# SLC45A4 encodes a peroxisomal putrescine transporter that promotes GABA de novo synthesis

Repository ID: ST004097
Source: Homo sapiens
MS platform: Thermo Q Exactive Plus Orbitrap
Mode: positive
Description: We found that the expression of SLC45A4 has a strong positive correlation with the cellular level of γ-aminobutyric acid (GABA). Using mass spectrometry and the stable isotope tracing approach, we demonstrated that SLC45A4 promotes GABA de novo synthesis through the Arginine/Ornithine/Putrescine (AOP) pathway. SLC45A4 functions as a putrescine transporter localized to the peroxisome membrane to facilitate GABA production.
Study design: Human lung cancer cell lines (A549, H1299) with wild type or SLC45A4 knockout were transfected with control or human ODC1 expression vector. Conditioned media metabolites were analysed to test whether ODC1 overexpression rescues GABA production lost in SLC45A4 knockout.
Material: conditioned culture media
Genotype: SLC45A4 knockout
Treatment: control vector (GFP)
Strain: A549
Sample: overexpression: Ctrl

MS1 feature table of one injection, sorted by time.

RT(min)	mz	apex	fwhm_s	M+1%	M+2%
17.85	214.180	4.4e4	22	-	-
17.85	209.154	4.1e4	9	-	-
17.85	123.092	4.0e4	3	-	-
17.85	106.050	3.8e4	14	-	-
17.85	240.180	6.0e4	357	-	-
17.85	180.159	4.8e4	43	-	-
17.85	240.196	4.8e4	28	-	-
17.85	197.128	4.7e4	129	-	-
17.86	230.248	1.1e5	22	-	-
17.86	302.269	5.9e4	51	-	-
17.86	227.212	5.1e4	147	-	-
17.86	284.295	4.4e4	9	-	-
17.86	141.091	4.2e4	6	-	-
17.86	211.133	4.1e4	10	-	-
17.86	117.066	3.8e4	10	-	-
17.86	208.935	5.2e4	51	-	-
17.86	181.122	4.0e4	24	-	-
17.86	207.086	3.9e4	2	-	-
17.87	211.097	6.8e4	18	-	-
17.87	256.154	6.5e4	155	-	-
17.87	272.258	4.7e4	153	-	-
17.87	112.112	4.1e4	20	-	-
17.88	354.264	4.9e4	172	-	-
17.88	216.160	4.1e4	13	-	-
17.88	225.110	3.7e4	3	-	-
17.88	134.118	3.7e4	4	-	-
17.89	289.293	5.3e4	13	-	-
17.89	153.103	4.6e4	14	-	-
17.89	139.095	3.9e4	4	-	-
17.89	130.123	3.8e4	3	-	-
17.89	163.133	1.9e5	238	-	-
17.89	182.118	1.4e5	502	-	-
17.89	389.346	1.2e5	9	-	-
17.89	392.288	9.0e4	13	-	-
17.89	416.374	6.8e4	12	-	-
17.89	97.065	6.1e4	173	-	-
17.91	154.086	4.1e4	8	-	-
17.91	186.149	4.4e4	110	-	-
17.92	181.134	5.7e4	174	-	-
17.92	402.358	5.1e4	7	-	-
